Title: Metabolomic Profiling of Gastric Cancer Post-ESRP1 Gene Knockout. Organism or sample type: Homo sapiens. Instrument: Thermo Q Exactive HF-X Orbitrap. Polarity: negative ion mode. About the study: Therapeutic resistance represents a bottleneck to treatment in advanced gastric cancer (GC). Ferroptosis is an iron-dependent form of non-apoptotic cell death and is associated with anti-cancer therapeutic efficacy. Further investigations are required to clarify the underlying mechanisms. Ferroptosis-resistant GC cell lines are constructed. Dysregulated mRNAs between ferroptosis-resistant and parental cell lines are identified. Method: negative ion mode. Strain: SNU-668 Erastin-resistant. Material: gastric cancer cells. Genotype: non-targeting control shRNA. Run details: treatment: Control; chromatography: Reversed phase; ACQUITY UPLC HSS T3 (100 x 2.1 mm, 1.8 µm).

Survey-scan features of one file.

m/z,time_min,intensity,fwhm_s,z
335.9495,0.47,5.3e5,3,-
333.9523,0.47,5.0e5,2,-
181.9653,0.47,4.4e5,2,-
205.9622,0.47,4.4e5,2,-
176.0428,0.47,4.3e5,3,-
351.9234,0.47,3.8e5,3,-
418.7102,0.47,3.3e5,4,-
217.0480,0.48,3.7e6,2,-
266.0046,0.48,3.6e6,2,-
187.0372,0.48,3.6e6,2,-
195.8102,0.48,3.1e6,2,-
172.8293,0.48,3.1e6,2,-
164.8353,0.48,2.9e6,2,-
565.0466,0.48,2.6e6,3,-
225.9860,0.48,2.5e6,3,-
294.0472,0.48,2.4e6,2,-
206.0009,0.48,2.3e6,2,-
199.8044,0.48,2.1e6,2,-
202.0828,0.48,1.9e6,3,-
135.8938,0.48,1.9e6,2,-
232.0935,0.48,1.9e6,3,-
354.0723,0.48,1.7e6,2,-
287.9868,0.48,1.6e6,2,-
300.0486,0.48,1.5e6,3,-
219.9780,0.48,1.4e6,2,-
294.0691,0.48,1.4e6,3,-
175.0848,0.48,1.2e6,2,-
189.0343,0.48,1.2e6,2,-
219.0450,0.48,1.2e6,2,-
174.8281,0.48,1.2e6,2,-
303.9604,0.48,1.2e6,2,-
244.0225,0.48,1.1e6,2,-
219.0617,0.48,1.1e6,2,-
152.9950,0.48,9.7e5,2,-
275.0538,0.48,9.7e5,3,-
259.1046,0.48,9.0e5,3,-
227.9832,0.48,9.0e5,2,-
157.0611,0.48,8.9e5,2,-
361.9188,0.48,8.0e5,2,-
345.9448,0.48,7.2e5,2,-
181.0710,0.48,6.5e5,2,-
302.1008,0.48,6.5e5,7,-
78.9714,0.48,6.5e5,13,-
290.0055,0.48,6.3e5,3,-
243.9574,0.48,6.2e5,4,-
397.9494,0.48,5.2e5,3,-
283.9448,0.48,5.1e5,2,-
119.9460,0.48,4.0e5,3,-
445.0524,0.49,2.7e6,2,-
120.0114,0.49,2.5e6,3,-
272.0652,0.49,2.5e6,2,-
205.0825,0.49,1.7e6,3,-
234.0437,0.49,1.6e6,2,-
644.0293,0.49,1.4e6,2,-
579.0258,0.49,1.2e6,2,-
248.0207,0.49,1.0e6,3,-
352.0054,0.49,9.2e5,2,-
346.9912,0.49,9.0e5,11,-
281.9784,0.49,8.2e5,2,-
701.9875,0.49,7.7e5,2,-
367.9793,0.49,7.7e5,2,-
305.9794,0.49,5.6e5,2,-
209.0662,0.49,5.1e5,2,-
232.8549,0.49,3.0e5,3,-
353.9679,0.49,3.0e5,3,-
343.9943,0.49,1.8e6,2,-
260.0887,0.49,1.6e6,4,-
523.0759,0.49,1.5e6,2,-
686.0139,0.49,1.0e6,3,-
366.0566,0.49,9.8e5,2,-
268.0859,0.49,8.0e5,2,-
428.0257,0.49,7.4e5,2,-
246.1092,0.49,7.3e5,7,-
585.0757,0.49,6.1e5,2,-
425.9380,0.49,5.4e5,2,-
253.1303,0.49,4.0e5,2,-
262.1043,0.49,4.0e5,2,-
233.0775,0.50,2.3e6,3,-
187.0186,0.50,1.6e6,2,-
290.0992,0.50,7.2e5,4,-
219.0982,0.50,6.5e5,2,-
130.0612,0.50,6.3e5,2,-
291.0834,0.50,6.1e5,2,-
347.1205,0.50,4.3e5,3,-
545.0574,0.50,4.3e5,3,-
203.0668,0.51,2.4e6,3,-
426.0218,0.51,2.1e6,2,-
321.2060,0.51,2.0e6,2,-
269.0546,0.51,1.8e6,2,-
347.0746,0.51,1.8e6,2,-
261.0727,0.51,1.4e6,2,-
266.0703,0.51,1.2e6,2,-
185.0561,0.51,9.1e5,6,-
159.0766,0.51,8.4e5,2,-
189.0874,0.51,8.2e5,4,-
201.1352,0.51,7.8e5,2,-
331.1255,0.51,7.3e5,3,-
177.0333,0.51,6.5e5,3,-
216.0985,0.51,6.4e5,3,-
421.0049,0.51,6.0e5,2,-
205.8391,0.51,4.2e5,3,-
389.1309,0.51,3.9e5,4,-
540.0530,0.52,3.5e6,3,-
322.0443,0.52,2.4e6,2,-
105.0182,0.52,2.3e6,5,-
380.9868,0.52,2.3e6,2,-
199.0372,0.52,1.5e6,3,-
347.0396,0.52,1.2e6,1,-
247.0934,0.52,1.1e6,3,-
404.0137,0.52,1.1e6,2,-
613.1387,0.52,1.1e6,2,-
211.0009,0.52,1.0e6,3,-
274.1045,0.52,9.4e5,3,-
114.0550,0.52,9.2e5,5,-
442.9870,0.52,8.4e5,3,-
384.0321,0.52,7.6e5,3,-
382.9836,0.52,7.4e5,2,-
143.0453,0.52,7.3e5,5,-
420.0085,0.52,6.9e5,2,-
663.0835,0.52,6.4e5,2,-
322.1139,0.52,6.2e5,8,-
244.1300,0.52,6.0e5,5,-
132.0115,0.52,5.9e5,5,-
203.1032,0.52,5.9e5,4,-
402.9683,0.52,5.5e5,2,-
662.1010,0.52,5.4e5,2,-
304.1147,0.52,5.2e5,2,-
229.0479,0.52,4.9e5,3,-
149.0447,0.52,4.8e5,3,-
157.0246,0.53,2.4e6,6,-
173.0924,0.53,1.7e6,2,-
134.0463,0.53,9.0e5,5,-
289.0677,0.53,8.5e5,4,-
386.0164,0.53,7.8e5,5,-
217.1188,0.53,5.2e5,6,-
230.1143,0.53,5.0e5,3,-
294.8034,0.53,4.8e5,3,-
228.0987,0.53,4.7e5,6,-
132.9225,0.53,4.6e5,3,-
214.9836,0.53,3.5e5,2,-
112.9846,0.53,3.5e6,5,-
142.9742,0.53,2.5e6,12,-
110.0237,0.53,1.9e6,6,-
305.0468,0.53,1.2e6,6,-
330.8005,0.53,1.1e6,4,-
286.9249,0.53,1.0e6,6,-
136.0273,0.53,1.0e6,6,-
128.9586,0.53,1.0e6,4,-
328.8040,0.53,7.4e5,8,-
200.0558,0.53,6.7e5,5,-
192.9892,0.53,6.7e5,5,-
274.8395,0.53,6.7e5,4,-
402.7361,0.53,5.5e5,7,-
482.0091,0.53,4.8e5,2,-
188.9994,0.53,4.0e5,5,-
382.7336,0.53,3.4e5,4,-
500.6479,0.53,3.4e5,3,-
228.0638,0.54,3.1e6,9,-
270.8454,0.54,1.9e6,9,-
344.7776,0.54,1.4e6,8,-
408.7747,0.54,1.4e6,4,-
197.9698,0.54,1.2e6,10,-
259.9705,0.54,1.1e6,6,-
288.9221,0.54,9.7e5,6,-
422.7516,0.54,8.7e5,6,-
455.9083,0.54,6.2e5,2,-
250.8604,0.54,6.1e5,10,-
406.7302,0.54,5.9e5,7,-
392.8008,0.54,5.6e5,5,-
350.7855,0.54,5.4e5,2,-
482.7071,0.54,5.3e5,7,-
181.9653,0.54,4.2e5,3,-
190.0173,0.54,4.1e5,4,-
294.8324,0.54,4.0e5,3,-
484.7517,0.54,3.6e5,6,-
378.7227,0.54,3.5e5,3,-
410.7718,0.54,3.4e5,7,-
172.8985,0.55,3.0e6,11,-
290.8609,0.55,2.3e6,10,-
348.8192,0.55,2.3e6,7,-
332.8454,0.55,2.2e6,4,-
272.8426,0.55,1.9e6,9,-
180.0659,0.55,1.5e6,6,-
364.7930,0.55,9.8e5,4,-
283.0682,0.55,9.1e5,5,-
108.0192,0.55,8.8e5,5,-
424.7489,0.55,8.2e5,6,-
453.9109,0.55,5.2e5,2,-
199.9668,0.55,4.9e5,8,-
206.0486,0.55,4.8e5,5,-
464.7360,0.55,4.7e5,6,-
396.8424,0.55,4.5e5,5,-
490.7597,0.55,4.4e5,3,-
354.8273,0.55,4.0e5,4,-
214.8834,0.56,3.0e6,9,-
228.8604,0.56,1.8e6,9,-
350.8163,0.56,1.7e6,10,-
334.8417,0.56,1.6e6,4,-
230.8576,0.56,1.1e6,4,-
406.7776,0.56,1.1e6,4,-
169.0457,0.56,1.0e6,10,-
187.0717,0.56,8.2e5,3,-
160.0606,0.56,7.2e5,4,-
152.0223,0.56,7.1e5,5,-
273.9709,0.56,7.1e5,4,-
251.0048,0.56,7.0e5,5,-
188.0557,0.56,6.7e5,4,-
471.8816,0.56,6.0e5,7,-
332.7979,0.56,5.9e5,3,-
466.7328,0.56,5.5e5,3,-
138.9138,0.56,5.5e5,12,-
129.0183,0.56,5.5e5,5,-
399.9937,0.56,4.7e5,11,-
80.9752,0.56,3.9e5,3,-
272.8502,0.56,3.9e5,3,-
136.9167,0.57,2.0e6,10,-
251.9888,0.57,2.0e6,5,-
276.8839,0.57,1.6e6,5,-
394.8453,0.57,1.5e6,4,-
410.8192,0.57,1.4e6,6,-
337.9941,0.57,9.9e5,4,-
190.9721,0.57,9.8e5,6,-
448.0169,0.57,9.5e5,6,-
318.8764,0.57,8.8e5,4,-
116.0343,0.57,8.7e5,6,-
199.0717,0.57,8.4e5,3,-
457.9525,0.57,8.3e5,3,-
288.1199,0.57,7.9e5,5,-
468.7774,0.57,7.6e5,3,-
238.0249,0.57,7.3e5,4,-
408.9911,0.57,7.3e5,5,-
252.9048,0.57,7.2e5,8,-
412.8166,0.57,6.9e5,4,-
185.9931,0.57,6.6e5,4,-
390.8039,0.57,6.2e5,6,-
463.9905,0.57,5.4e5,5,-
248.8633,0.57,5.1e5,7,-
137.8908,0.57,4.9e5,5,-
450.8376,0.57,4.5e5,5,-
219.0617,0.57,4.3e5,3,-
470.7749,0.57,4.1e5,4,-
401.9368,0.57,3.8e5,4,-
367.9795,0.57,3.7e5,3,-
136.8906,0.57,3.4e6,4,-
198.9172,0.57,2.4e6,6,-
352.8608,0.57,2.1e6,5,-
342.0438,0.57,1.8e6,5,-
426.0355,0.57,1.3e6,3,-
112.0393,0.57,1.1e6,4,-
240.0509,0.57,1.1e6,4,-
298.0695,0.57,9.7e5,3,-
292.8582,0.57,9.5e5,7,-
378.0119,0.57,9.3e5,3,-
472.8189,0.57,8.1e5,4,-
366.7902,0.57,6.0e5,11,-
473.9259,0.57,5.9e5,5,-
334.0069,0.57,5.5e5,5,-
231.0983,0.57,5.1e5,5,-
72.9920,0.57,4.8e5,5,-
519.9520,0.57,4.4e5,2,-
303.0947,0.57,4.4e5,11,-
234.9000,0.57,4.1e5,4,-
531.8846,0.57,3.6e5,5,-
358.0179,0.57,3.5e5,4,-
206.9381,0.57,3.2e5,16,-
336.8870,0.58,3.2e6,5,-
191.0190,0.58,2.7e6,4,-
314.9051,0.58,2.5e6,5,-
272.0894,0.58,2.0e6,4,-
175.0352,0.58,1.7e6,3,-
229.0114,0.58,1.4e6,11,-
344.0319,0.58,1.2e6,6,-
237.9883,0.58,6.9e5,4,-
439.0851,0.58,6.7e5,6,-
231.9990,0.58,6.0e5,7,-
218.0664,0.58,5.8e5,2,-
316.0117,0.58,5.4e5,4,-
116.0706,0.59,3.5e6,12,-
130.0499,0.59,3.3e6,5,-
147.0289,0.59,2.4e6,5,-
173.0042,0.59,2.0e6,7,-
341.0385,0.59,1.9e6,3,-
153.8676,0.59,1.8e6,7,-
302.0515,0.59,1.7e6,4,-
155.8647,0.59,1.2e6,6,-
252.9729,0.59,1.2e6,3,-
456.8456,0.59,8.5e5,5,-
365.0498,0.59,8.3e5,5,-
303.0831,0.59,8.1e5,4,-
404.0526,0.59,8.0e5,3,-
256.8763,0.59,7.6e5,7,-
158.9246,0.59,7.4e5,6,-
330.8789,0.59,7.3e5,6,-
290.0362,0.59,7.1e5,6,-
434.8637,0.59,6.7e5,4,-
292.9231,0.59,5.8e5,2,-
230.0066,0.59,5.8e5,9,-
164.0112,0.59,5.2e5,3,-
247.9938,0.59,3.7e5,4,-
249.0028,0.59,3.4e5,3,-
304.8959,0.59,3.2e5,3,-
148.0428,0.60,3.2e6,6,-
92.0243,0.60,1.9e6,6,-
71.0128,0.60,9.4e5,6,-
587.0284,0.60,8.3e5,10,-
293.9994,0.60,6.7e5,4,-
167.0219,0.60,3.9e5,3,-
685.0048,0.60,3.4e5,2,-
184.0195,0.60,3.2e5,3,-
726.0318,0.61,1.3e6,5,-
216.9187,0.61,8.8e5,6,-
748.0136,0.61,8.6e5,6,-
338.9883,0.61,7.1e5,6,-
275.0172,0.61,6.2e5,7,-
701.9876,0.61,5.4e5,8,-
628.0551,0.61,3.8e6,10,1
193.8149,0.61,3.8e5,5,-
199.8043,0.62,3.8e6,5,-
201.8014,0.62,9.1e5,5,-
98.9548,0.62,6.7e5,14,-
686.0134,0.62,5.9e5,8,-
154.9177,0.62,5.8e5,6,-
158.8458,0.62,4.8e5,3,-
402.9941,0.63,2.6e6,12,1
164.8352,0.63,1.9e6,9,-
763.9872,0.63,6.4e5,5,-
184.9436,0.63,6.0e5,10,-
164.0709,0.63,3.1e5,4,-
362.7489,0.63,2.9e5,5,-
266.9418,0.64,5.4e5,16,-
282.9156,0.64,3.5e5,8,-
157.8621,0.65,9.0e5,10,-
204.9411,0.65,5.9e5,6,-
104.9527,0.65,3.1e5,6,-
567.0514,0.65,2.9e5,9,-
131.0452,0.65,3.2e6,5,-
231.0313,0.65,6.5e5,3,-
72.9920,0.65,3.5e5,3,-
182.9464,0.66,7.1e5,10,-
345.0100,0.66,3.4e5,3,-
424.9765,0.66,3.3e5,11,-
382.9839,0.66,3.2e5,5,-
644.0292,0.67,1.2e6,10,-
194.9726,0.67,3.8e5,6,-
396.9606,0.67,3.4e5,6,-
99.9247,0.68,1.4e6,11,-
164.9530,0.68,9.9e5,12,-
237.0018,0.68,9.2e5,9,-
421.0052,0.68,7.5e5,9,-
117.9276,0.68,7.4e5,81,-
448.0029,0.68,4.9e5,10,-
304.9892,0.68,4.1e5,10,-
246.9444,0.68,3.4e5,10,-
324.0319,0.69,2.4e6,5,-
155.0089,0.69,2.2e6,6,-
580.0292,0.69,1.4e6,11,-
442.0169,0.69,1.1e6,7,-
244.9471,0.69,6.4e5,11,-
622.9898,0.69,4.1e5,8,-
122.8931,0.69,3.9e5,13,-
196.8942,0.70,4.3e5,9,-
215.8858,0.71,9.9e5,6,-
159.8591,0.71,5.5e5,4,-
89.2450,0.71,3.7e5,7,-
88.8025,0.71,3.6e5,4,-
201.0252,0.71,3.3e5,9,-
213.8887,0.72,1.3e6,12,-
742.0673,0.72,7.7e5,5,-
620.0191,0.72,6.7e5,3,-
616.9816,0.72,4.3e5,9,-
228.0985,0.73,4.3e5,5,-
404.0134,0.73,1.1e6,3,-
663.0840,0.74,2.4e6,3,1
224.9567,0.74,1.2e6,13,-
601.0081,0.74,1.2e6,14,-
208.9734,0.74,6.0e5,13,-
588.0739,0.74,5.4e5,4,-
444.0322,0.74,5.2e5,3,-
238.9990,0.74,4.6e5,8,-
419.9873,0.74,3.5e5,3,-
148.9667,0.74,3.1e5,14,-
299.0022,0.74,3.1e5,6,-
186.0448,0.75,3.2e6,10,-
243.9678,0.75,3.0e6,10,1
179.0553,0.75,2.6e6,9,-
347.0397,0.75,2.5e6,3,-
217.0115,0.75,2.2e6,9,-
384.0322,0.75,1.3e6,4,-
685.0666,0.75,1.1e6,5,-
420.0089,0.75,1.0e6,3,-
291.0570,0.75,5.2e5,6,-
247.0307,0.75,5.2e5,8,-
435.9826,0.75,4.5e5,4,-
581.0311,0.75,4.2e5,11,-
178.9196,0.75,3.9e5,11,-
441.9904,0.75,3.6e5,5,-
460.0272,0.75,3.5e5,2,-
466.0139,0.75,3.5e5,3,-
231.9670,0.75,3.2e5,9,-
446.0601,0.75,3.1e5,3,-
